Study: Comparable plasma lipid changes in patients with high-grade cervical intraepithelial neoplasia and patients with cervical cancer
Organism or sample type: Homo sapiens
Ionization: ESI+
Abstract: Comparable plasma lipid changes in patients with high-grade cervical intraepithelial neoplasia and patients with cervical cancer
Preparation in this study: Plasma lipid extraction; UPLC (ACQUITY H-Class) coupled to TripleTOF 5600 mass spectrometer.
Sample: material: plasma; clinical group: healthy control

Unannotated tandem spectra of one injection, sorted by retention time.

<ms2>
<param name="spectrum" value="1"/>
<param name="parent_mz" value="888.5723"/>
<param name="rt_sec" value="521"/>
<mz_array>681.401 807.541 807.565 807.585 807.613 865.615 888.561 888.574 888.582</mz_array>
<intensity_array>10 21 52 41 21 16 100 69 42</intensity_array>
</ms2>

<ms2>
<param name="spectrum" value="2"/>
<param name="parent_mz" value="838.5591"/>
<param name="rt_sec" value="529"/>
<mz_array>578.492 578.513 578.520 578.533 780.533 780.564 833.589 838.548 838.569</mz_array>
<intensity_array>15 15 25 20 10 15 20 100 45</intensity_array>
</ms2>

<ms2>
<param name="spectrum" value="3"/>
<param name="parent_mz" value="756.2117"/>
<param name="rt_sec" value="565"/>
<mz_array>124.924 184.074 730.599 751.530 753.568 754.139 754.220</mz_array>
<intensity_array>32 100 32 32 32 32 32</intensity_array>
</ms2>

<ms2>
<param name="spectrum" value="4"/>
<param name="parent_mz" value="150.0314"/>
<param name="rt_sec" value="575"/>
<mz_array>66.045 94.035 94.908 121.020 121.027 121.960 122.026 122.034 150.030</mz_array>
<intensity_array>7 3 3 3 7 3 7 11 100</intensity_array>
</ms2>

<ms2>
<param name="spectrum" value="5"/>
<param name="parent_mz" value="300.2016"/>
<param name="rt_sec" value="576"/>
<mz_array>69.030 89.067 133.083 177.114 283.162 283.169 283.174 283.179 283.183 283.188 300.201</mz_array>
<intensity_array>5 9 14 14 24 52 81 100 71 29 48</intensity_array>
</ms2>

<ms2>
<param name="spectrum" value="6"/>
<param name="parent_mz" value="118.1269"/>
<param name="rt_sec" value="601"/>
<mz_array>58.065 72.083 86.092 86.097 86.100 101.118 101.121 118.124 118.130</mz_array>
<intensity_array>12 12 12 24 24 18 18 100 25</intensity_array>
</ms2>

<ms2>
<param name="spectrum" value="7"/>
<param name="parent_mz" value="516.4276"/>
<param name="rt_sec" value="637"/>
<mz_array>143.013 329.208 329.215 330.211 330.216 330.224 516.426 516.432</mz_array>
<intensity_array>17 17 17 22 33 22 100 61</intensity_array>
</ms2>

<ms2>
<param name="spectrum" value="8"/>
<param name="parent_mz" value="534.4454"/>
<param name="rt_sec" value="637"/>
<mz_array>330.216 331.213 517.284 517.370 517.399 517.406 517.415 517.425 517.438 534.442 534.449</mz_array>
<intensity_array>7 21 7 11 75 100 83 79 28 74 53</intensity_array>
</ms2>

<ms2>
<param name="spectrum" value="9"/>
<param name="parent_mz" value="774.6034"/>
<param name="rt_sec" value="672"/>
<mz_array>327.081 415.292 633.505 716.567 730.885 740.515 772.103 772.205 774.594 774.614</mz_array>
<intensity_array>5 5 5 5 5 5 5 5 72 100</intensity_array>
</ms2>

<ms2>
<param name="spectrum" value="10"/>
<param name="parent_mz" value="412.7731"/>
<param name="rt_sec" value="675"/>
<mz_array>319.192 319.197 412.767 412.776</mz_array>
<intensity_array>50 54 67 100</intensity_array>
</ms2>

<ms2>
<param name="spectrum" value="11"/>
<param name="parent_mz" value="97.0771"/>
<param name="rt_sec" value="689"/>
<mz_array>56.053 56.057 56.065 56.074 69.075 69.997 80.981 97.074 97.077</mz_array>
<intensity_array>6 6 6 3 3 3 3 73 100</intensity_array>
</ms2>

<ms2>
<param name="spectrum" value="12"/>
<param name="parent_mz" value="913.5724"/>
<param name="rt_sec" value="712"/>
<mz_array>812.592 812.616 850.566 869.564 891.542 913.571</mz_array>
<intensity_array>13 17 8 13 8 100</intensity_array>
</ms2>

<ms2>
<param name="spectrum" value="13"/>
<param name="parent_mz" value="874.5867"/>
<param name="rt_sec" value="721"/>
<mz_array>814.488 816.647 874.582 874.594</mz_array>
<intensity_array>24 12 100 62</intensity_array>
</ms2>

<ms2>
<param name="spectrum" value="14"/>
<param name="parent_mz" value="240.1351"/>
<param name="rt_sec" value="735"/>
<mz_array>51.956 84.080 127.081 127.085 127.089 180.978 181.172 240.134</mz_array>
<intensity_array>5 11 11 22 33 33 11 100</intensity_array>
</ms2>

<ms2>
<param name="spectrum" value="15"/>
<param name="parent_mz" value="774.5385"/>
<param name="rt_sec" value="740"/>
<mz_array>772.119 774.532 774.540</mz_array>
<intensity_array>7 76 100</intensity_array>
</ms2>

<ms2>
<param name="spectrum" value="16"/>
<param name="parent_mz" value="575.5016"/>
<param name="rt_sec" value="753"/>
<mz_array>59.064 517.313 523.760 529.463 531.937 575.495 575.505</mz_array>
<intensity_array>6 6 6 6 6 100 75</intensity_array>
</ms2>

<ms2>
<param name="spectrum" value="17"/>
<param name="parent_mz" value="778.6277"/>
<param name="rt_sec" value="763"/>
<mz_array>778.393 778.464 778.535 778.547 778.563 778.575 778.586 778.598 778.610 778.618 778.626 778.638 778.649 778.673 778.724</mz_array>
<intensity_array>8 9 44 44 94 84 69 58 75 62 75 100 39 13 8</intensity_array>
</ms2>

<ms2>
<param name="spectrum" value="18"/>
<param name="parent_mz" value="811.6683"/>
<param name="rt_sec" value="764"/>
<mz_array>184.066 753.545 809.147 811.657 811.665 811.677</mz_array>
<intensity_array>4 4 4 82 100 54</intensity_array>
</ms2>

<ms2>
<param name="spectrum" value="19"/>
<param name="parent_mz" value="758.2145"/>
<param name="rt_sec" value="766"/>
<mz_array>573.430 758.210 758.222</mz_array>
<intensity_array>9 86 100</intensity_array>
</ms2>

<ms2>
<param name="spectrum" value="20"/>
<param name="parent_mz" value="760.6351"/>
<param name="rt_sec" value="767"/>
<mz_array>184.076 760.639</mz_array>
<intensity_array>10 100</intensity_array>
</ms2>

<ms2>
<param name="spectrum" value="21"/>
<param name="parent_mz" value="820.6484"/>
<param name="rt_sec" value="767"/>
<mz_array>762.566 762.581 762.601 762.609 762.620 785.636 820.642 820.650 820.658</mz_array>
<intensity_array>15 39 49 39 20 20 100 70 70</intensity_array>
</ms2>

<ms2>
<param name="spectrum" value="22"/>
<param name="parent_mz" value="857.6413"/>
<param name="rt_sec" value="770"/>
<mz_array>59.067 857.630 857.643</mz_array>
<intensity_array>2 100 97</intensity_array>
</ms2>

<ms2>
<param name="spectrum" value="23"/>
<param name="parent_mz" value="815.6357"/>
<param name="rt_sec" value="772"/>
<mz_array>785.627 785.647 785.666 796.711 815.633</mz_array>
<intensity_array>5 10 13 5 100</intensity_array>
</ms2>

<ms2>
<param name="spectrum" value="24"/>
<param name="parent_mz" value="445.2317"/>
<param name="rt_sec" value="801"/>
<mz_array>59.063 341.009 428.370 429.090 445.227 445.233</mz_array>
<intensity_array>19 7 12 15 90 100</intensity_array>
</ms2>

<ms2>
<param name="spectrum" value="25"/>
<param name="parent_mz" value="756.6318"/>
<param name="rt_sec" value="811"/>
<mz_array>576.569 615.550 738.570 738.597 738.620 738.643 756.626 756.638</mz_array>
<intensity_array>23 11 11 18 76 35 100 76</intensity_array>
</ms2>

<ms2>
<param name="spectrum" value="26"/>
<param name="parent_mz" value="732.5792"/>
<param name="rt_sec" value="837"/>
<mz_array>119.060 591.557 732.575 732.587</mz_array>
<intensity_array>5 22 100 89</intensity_array>
</ms2>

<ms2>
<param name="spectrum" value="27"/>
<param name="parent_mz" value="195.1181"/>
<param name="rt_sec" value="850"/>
<mz_array>88.112 89.060 133.087 177.084 177.095 195.122</mz_array>
<intensity_array>10 26 21 10 10 100</intensity_array>
</ms2>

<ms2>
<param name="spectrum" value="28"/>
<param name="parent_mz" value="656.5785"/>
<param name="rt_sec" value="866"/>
<mz_array>411.343 439.369 439.374 439.389 495.428 656.575 656.586</mz_array>
<intensity_array>8 12 19 16 8 73 100</intensity_array>
</ms2>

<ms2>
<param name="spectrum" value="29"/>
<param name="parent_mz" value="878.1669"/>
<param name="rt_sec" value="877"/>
<mz_array>837.667 837.708 878.158 878.167 878.175</mz_array>
<intensity_array>14 25 100 100 96</intensity_array>
</ms2>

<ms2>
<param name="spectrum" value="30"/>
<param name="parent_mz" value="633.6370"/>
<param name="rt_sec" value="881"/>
<mz_array>265.268 615.614 633.633 633.644</mz_array>
<intensity_array>8 8 100 81</intensity_array>
</ms2>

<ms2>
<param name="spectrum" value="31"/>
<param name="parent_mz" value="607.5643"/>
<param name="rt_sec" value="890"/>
<mz_array>59.060 607.556 607.563 607.570</mz_array>
<intensity_array>4 90 100 72</intensity_array>
</ms2>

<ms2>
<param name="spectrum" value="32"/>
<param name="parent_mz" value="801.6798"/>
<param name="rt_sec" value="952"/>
<mz_array>215.116 801.680</mz_array>
<intensity_array>9 100</intensity_array>
</ms2>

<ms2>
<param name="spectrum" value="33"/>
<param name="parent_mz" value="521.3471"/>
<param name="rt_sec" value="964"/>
<mz_array>463.272 463.279 463.285 463.291 463.300 463.306 463.312 521.343 521.350</mz_array>
<intensity_array>14 29 33 48 100 48 33 43 43</intensity_array>
</ms2>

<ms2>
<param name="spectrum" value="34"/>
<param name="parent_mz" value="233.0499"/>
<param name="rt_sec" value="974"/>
<mz_array>59.060 115.071 132.001 156.007 173.025 173.031 173.036 233.047 233.052</mz_array>
<intensity_array>5 11 11 17 22 100 50 67 67</intensity_array>
</ms2>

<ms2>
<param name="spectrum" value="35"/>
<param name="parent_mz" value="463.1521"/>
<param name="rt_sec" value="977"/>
<mz_array>179.026 446.108 446.114 446.123 463.153</mz_array>
<intensity_array>41 100 67 67 75</intensity_array>
</ms2>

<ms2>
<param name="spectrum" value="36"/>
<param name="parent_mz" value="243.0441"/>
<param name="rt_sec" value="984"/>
<mz_array>124.970 141.996 165.992 183.016 183.020 183.023 184.990 184.994 187.142 187.150 243.044</mz_array>
<intensity_array>11 22 18 48 59 70 22 18 11 11 100</intensity_array>
</ms2>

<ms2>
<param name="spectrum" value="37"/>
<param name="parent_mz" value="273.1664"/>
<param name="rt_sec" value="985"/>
<mz_array>59.060 59.069 83.088 103.125 104.989 119.084 141.092 144.143 154.973 156.944 161.095 168.983 172.107 172.125 179.020 180.990 185.124 214.998 215.002 215.006 273.164 273.169</mz_array>
<intensity_array>9 9 4 4 4 4 4 4 4 4 4 4 4 4 4 4 4 26 48 26 100 74</intensity_array>
</ms2>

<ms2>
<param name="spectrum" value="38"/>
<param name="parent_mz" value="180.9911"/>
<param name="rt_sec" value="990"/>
<mz_array>121.965 122.966 122.973 122.978 122.981 139.995 139.998 163.995 180.992</mz_array>
<intensity_array>30 30 50 60 50 90 100 50 90</intensity_array>
</ms2>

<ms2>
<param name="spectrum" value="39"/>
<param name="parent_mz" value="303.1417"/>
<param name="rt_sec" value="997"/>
<mz_array>82.943 181.025 303.143</mz_array>
<intensity_array>3 8 100</intensity_array>
</ms2>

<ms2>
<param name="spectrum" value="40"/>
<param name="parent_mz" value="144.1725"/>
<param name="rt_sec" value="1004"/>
<mz_array>59.067 60.049 60.053 85.106 102.092 102.096 102.109 102.127 102.137 102.969 144.171 144.176</mz_array>
<intensity_array>10 10 16 10 26 16 10 10 10 10 100 90</intensity_array>
</ms2>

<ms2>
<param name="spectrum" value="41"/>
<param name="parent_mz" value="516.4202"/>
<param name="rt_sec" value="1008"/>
<mz_array>458.299 458.309 458.315 516.414 516.420</mz_array>
<intensity_array>59 41 45 96 100</intensity_array>
</ms2>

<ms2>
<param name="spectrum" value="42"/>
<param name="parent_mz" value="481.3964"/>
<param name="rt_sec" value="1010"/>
<mz_array>423.245 481.390 481.399</mz_array>
<intensity_array>11 50 100</intensity_array>
</ms2>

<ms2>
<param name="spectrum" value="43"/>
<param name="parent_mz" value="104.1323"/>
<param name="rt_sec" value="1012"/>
<mz_array>58.067 60.043 60.079 60.086 61.042 61.048 61.058 62.047 62.058 62.089 62.094 104.129 104.133</mz_array>
<intensity_array>10 10 10 10 10 10 10 10 10 20 10 90 100</intensity_array>
</ms2>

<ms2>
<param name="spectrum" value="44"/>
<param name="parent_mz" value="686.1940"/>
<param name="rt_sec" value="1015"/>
<mz_array>685.977 686.011 686.033 686.144 686.155 686.170 686.177 686.185 686.192 686.203 686.211 686.218 686.288 686.436 686.492 686.533 686.562 686.577 686.621</mz_array>
<intensity_array>15 15 18 11 15 29 48 55 100 82 71 45 15 18 15 29 18 15 11</intensity_array>
</ms2>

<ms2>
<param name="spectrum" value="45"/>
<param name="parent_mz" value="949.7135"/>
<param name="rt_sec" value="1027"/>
<mz_array>949.548 949.556 949.574 949.591 949.652 949.678 949.687 949.704 949.722 949.731 949.744 949.765 949.861 949.896 949.922 949.979 950.088</mz_array>
<intensity_array>16 24 24 29 24 29 41 75 92 100 71 29 33 37 20 20 20</intensity_array>
</ms2>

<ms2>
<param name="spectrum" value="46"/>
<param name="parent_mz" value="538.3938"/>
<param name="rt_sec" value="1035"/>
<mz_array>283.043 505.094 521.138 538.392</mz_array>
<intensity_array>12 12 12 100</intensity_array>
</ms2>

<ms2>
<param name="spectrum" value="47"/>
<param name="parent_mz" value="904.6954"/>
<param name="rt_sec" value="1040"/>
<mz_array>800.873 904.683 904.700 904.709</mz_array>
<intensity_array>10 75 100 60</intensity_array>
</ms2>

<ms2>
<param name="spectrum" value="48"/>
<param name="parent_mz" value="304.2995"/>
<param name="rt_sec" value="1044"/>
<mz_array>111.115 113.060 199.164 199.170 199.174 287.218 304.303</mz_array>
<intensity_array>24 52 95 100 48 72 77</intensity_array>
</ms2>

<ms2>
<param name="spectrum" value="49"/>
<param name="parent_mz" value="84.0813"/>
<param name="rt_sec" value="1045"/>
<mz_array>84.042 84.074 84.077 84.079 84.082 84.087</mz_array>
<intensity_array>5 14 24 72 100 38</intensity_array>
</ms2>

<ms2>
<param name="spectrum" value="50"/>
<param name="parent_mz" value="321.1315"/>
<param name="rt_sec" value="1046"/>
<mz_array>320.931 321.043 321.068 321.119 321.126 321.134 321.139 321.187 321.217 321.238 321.245 321.266 321.278 321.329</mz_array>
<intensity_array>10 5 5 40 100 70 65 15 20 25 15 15 10 5</intensity_array>
</ms2>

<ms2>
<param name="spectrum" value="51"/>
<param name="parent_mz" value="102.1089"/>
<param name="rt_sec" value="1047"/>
<mz_array>58.068 60.048 60.084 74.098 74.100 74.104</mz_array>
<intensity_array>23 100 89 41 43 20</intensity_array>
</ms2>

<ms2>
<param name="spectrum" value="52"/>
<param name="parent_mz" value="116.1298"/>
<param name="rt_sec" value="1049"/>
<mz_array>72.083 74.099</mz_array>
<intensity_array>5 100</intensity_array>
</ms2>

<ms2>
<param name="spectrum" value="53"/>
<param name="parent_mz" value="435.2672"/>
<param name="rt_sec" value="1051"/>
<mz_array>59.062 179.026 352.189 377.214 435.262 435.273</mz_array>
<intensity_array>10 31 10 10 74 100</intensity_array>
</ms2>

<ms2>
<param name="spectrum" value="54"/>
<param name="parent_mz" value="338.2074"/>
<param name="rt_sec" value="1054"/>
<mz_array>59.060 59.075 60.066 60.074 60.080 321.238 321.307 338.206 338.211</mz_array>
<intensity_array>79 16 16 16 10 10 16 64 100</intensity_array>
</ms2>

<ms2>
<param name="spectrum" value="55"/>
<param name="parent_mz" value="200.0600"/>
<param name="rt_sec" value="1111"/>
<mz_array>98.975 98.978 140.000 158.989 158.993 158.998 159.012 159.025 159.030 200.056 200.062</mz_array>
<intensity_array>90 95 100 35 50 60 15 20 40 30 25</intensity_array>
</ms2>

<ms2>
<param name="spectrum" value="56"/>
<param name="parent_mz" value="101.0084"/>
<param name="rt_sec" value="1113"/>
<mz_array>55.055 55.060 59.063 59.068 59.075 60.046 60.051 73.024 74.072 83.000</mz_array>
<intensity_array>39 20 100 61 20 39 20 20 20 20</intensity_array>
</ms2>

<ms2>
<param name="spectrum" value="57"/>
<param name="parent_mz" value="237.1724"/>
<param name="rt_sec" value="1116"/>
<mz_array>84.083 154.108 178.083 195.038 195.123 237.170 237.176</mz_array>
<intensity_array>12 12 12 17 12 100 64</intensity_array>
</ms2>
